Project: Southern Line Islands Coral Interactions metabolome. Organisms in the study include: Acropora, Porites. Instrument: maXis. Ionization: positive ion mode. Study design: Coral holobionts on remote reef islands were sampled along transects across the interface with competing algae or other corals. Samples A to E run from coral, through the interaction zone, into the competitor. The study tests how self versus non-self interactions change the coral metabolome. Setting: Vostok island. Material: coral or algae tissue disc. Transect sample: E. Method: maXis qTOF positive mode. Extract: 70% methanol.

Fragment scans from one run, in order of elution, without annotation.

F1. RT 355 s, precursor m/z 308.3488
109.0593 (58), 115.0789 (48), 137.1212 (48), 165.0205 (48), 180.0692 (50), 196.1492 (49), 236.2687 (100), 247.1924 (48), 250.2845 (49), 260.0067 (63)

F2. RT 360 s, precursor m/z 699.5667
107.1161 (12), 211.2153 (9), 219.2071 (9), 223.1293 (9), 268.2979 (8), 332.2944 (8), 495.4515 (8), 522.1274 (9), 697.5464 (12), 699.5679 (100)

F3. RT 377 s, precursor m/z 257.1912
116.0954 (45), 118.9544 (55), 123.0840 (47), 124.9638 (46), 125.1396 (45), 131.1258 (45), 136.9703 (100), 157.1467 (44), 173.1312 (71), 219.1658 (45)

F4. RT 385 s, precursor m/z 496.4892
104.1384 (5), 125.0385 (7), 137.1748 (4), 184.1276 (100), 185.1320 (11), 186.1321 (5), 236.2206 (6), 259.2068 (13), 261.1506 (4), 313.3680 (9)

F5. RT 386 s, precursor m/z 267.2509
98.0208 (17), 99.0131 (100), 105.1009 (18), 123.1194 (19), 140.1609 (17), 159.1392 (19), 189.0571 (18), 201.1159 (17), 210.1897 (17), 251.1134 (17)

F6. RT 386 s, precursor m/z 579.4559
268.7383 (26), 300.7482 (28), 334.7700 (27), 341.1626 (39), 341.3010 (45), 353.3706 (100), 355.3821 (30), 525.4257 (33), 577.5878 (26), 579.4511 (27)

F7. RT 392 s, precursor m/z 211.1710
99.0121 (100), 115.0877 (48), 116.0997 (46), 129.1096 (48), 136.9721 (46), 140.9964 (57), 148.9986 (45), 178.1300 (51), 179.1356 (46), 187.0617 (48)

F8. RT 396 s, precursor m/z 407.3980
54.0381 (22), 91.0832 (23), 115.0874 (40), 122.0923 (24), 129.1096 (23), 226.1903 (23), 306.2199 (23), 311.2878 (23), 389.3850 (100), 390.3766 (27)

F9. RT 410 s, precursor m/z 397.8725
144.1445 (38), 145.1413 (37), 226.1155 (21), 254.1918 (22), 260.7352 (69), 261.2293 (39), 261.7332 (23), 269.7437 (31), 341.3718 (100), 342.3732 (28)

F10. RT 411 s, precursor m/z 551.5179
104.1359 (16), 269.7410 (11), 271.2155 (9), 273.2275 (11), 275.2346 (11), 277.2659 (11), 297.2663 (12), 301.2244 (11), 549.5338 (11), 551.5206 (100)

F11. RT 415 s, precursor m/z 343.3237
149.1371 (47), 156.1478 (47), 159.0614 (52), 163.1221 (73), 173.1855 (100), 181.1285 (48), 201.1442 (49), 207.1820 (76), 232.1049 (60), 245.2061 (52)

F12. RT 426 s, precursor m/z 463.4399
139.0509 (9), 146.0876 (8), 184.1278 (8), 196.0977 (9), 209.2028 (9), 317.2738 (13), 335.2753 (10), 336.2430 (8), 381.3476 (8), 463.4389 (100)

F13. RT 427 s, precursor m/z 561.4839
105.0966 (13), 128.0985 (12), 273.2253 (100), 274.2273 (21), 285.2307 (18), 301.2283 (18), 311.2550 (25), 312.2543 (26), 327.2234 (17), 333.2349 (16)

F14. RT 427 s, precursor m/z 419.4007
64.9357 (7), 90.0188 (7), 93.0965 (7), 119.1198 (13), 129.1119 (7), 140.1823 (8), 156.1365 (7), 349.0721 (8), 417.3403 (9), 419.4009 (100)

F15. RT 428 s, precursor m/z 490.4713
156.1403 (8), 177.0420 (8), 195.0593 (6), 339.3819 (8), 367.4263 (12), 429.3965 (11), 447.4174 (100), 448.4178 (18), 449.4258 (8), 488.5070 (7)

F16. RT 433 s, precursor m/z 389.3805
95.1143 (50), 133.0520 (53), 136.9695 (100), 149.0847 (50), 150.0086 (47), 162.1059 (50), 197.0801 (64), 211.0332 (51), 213.2307 (49), 255.1005 (60)

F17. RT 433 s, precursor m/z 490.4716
146.0387 (7), 177.0428 (7), 208.1688 (4), 367.4251 (17), 368.4318 (6), 429.4006 (14), 447.4171 (100), 448.4189 (22), 449.4271 (4), 488.5086 (6)

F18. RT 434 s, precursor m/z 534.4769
259.2019 (21), 273.2275 (49), 285.2306 (100), 286.2276 (33), 367.4261 (29), 429.3966 (22), 447.4156 (64), 448.4189 (23), 531.5522 (32), 534.4788 (21)

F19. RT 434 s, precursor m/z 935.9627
282.8956 (6), 425.4318 (22), 426.4307 (7), 450.4641 (19), 451.4626 (7), 468.4834 (100), 469.4902 (28), 469.8893 (7), 470.4861 (19), 491.4855 (7)

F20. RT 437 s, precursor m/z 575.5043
273.2246 (5), 297.2305 (11), 297.2589 (3), 299.2491 (100), 300.2524 (27), 301.2187 (4), 301.2477 (7), 302.2351 (5), 325.3304 (4), 491.3929 (4)

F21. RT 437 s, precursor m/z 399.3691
115.1302 (32), 118.9555 (33), 119.1229 (37), 136.9701 (100), 173.0057 (44), 247.2738 (31), 274.7495 (33), 317.2725 (32), 341.3024 (32), 387.2043 (47)

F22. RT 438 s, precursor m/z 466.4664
111.1080 (42), 155.0603 (43), 179.1436 (52), 191.1266 (41), 208.1688 (44), 237.0037 (40), 292.8273 (54), 336.2832 (42), 463.4359 (100), 464.4414 (78)

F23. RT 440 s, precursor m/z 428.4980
117.1099 (60), 134.1402 (55), 144.1407 (79), 157.1518 (56), 173.0266 (71), 259.2628 (59), 261.2311 (57), 311.3862 (100), 314.2766 (57), 369.4046 (72)

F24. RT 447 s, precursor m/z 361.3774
111.1521 (53), 127.0417 (53), 174.1622 (54), 188.2015 (49), 263.2457 (48), 308.9954 (51), 315.2572 (100), 322.0698 (54), 327.3098 (50), 361.3730 (65)

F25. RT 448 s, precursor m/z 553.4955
106.0963 (69), 213.1526 (47), 237.2316 (55), 249.2380 (59), 274.7522 (99), 277.2715 (45), 283.7537 (100), 297.2034 (47), 299.2472 (49), 551.5033 (75)

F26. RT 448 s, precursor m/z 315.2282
94.9067 (57), 104.1366 (100), 117.1056 (62), 119.1174 (62), 130.0340 (66), 131.1235 (56), 145.1413 (84), 180.0987 (65), 212.9111 (65), 247.1987 (76)

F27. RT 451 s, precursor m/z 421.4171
51.9330 (52), 109.0947 (40), 163.1619 (44), 253.1711 (38), 343.3021 (37), 359.3324 (40), 403.3995 (100), 404.4019 (50), 419.3998 (85), 419.4395 (37)

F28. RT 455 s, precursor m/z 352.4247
95.1139 (49), 109.1342 (100), 133.1071 (50), 140.0502 (49), 141.0153 (46), 145.1437 (45), 164.1575 (47), 246.1577 (47), 267.2363 (52), 284.2598 (48)

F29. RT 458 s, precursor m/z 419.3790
57.0312 (85), 137.1376 (79), 139.0134 (84), 150.1354 (90), 161.0584 (100), 166.1296 (100), 220.2074 (77), 239.1290 (98), 313.2964 (90), 335.2737 (80)

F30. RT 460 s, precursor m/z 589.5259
286.2950 (5), 287.2454 (33), 288.2474 (10), 291.2755 (5), 291.3121 (5), 325.2726 (100), 325.3484 (5), 326.2762 (32), 327.2805 (5), 587.3930 (4)
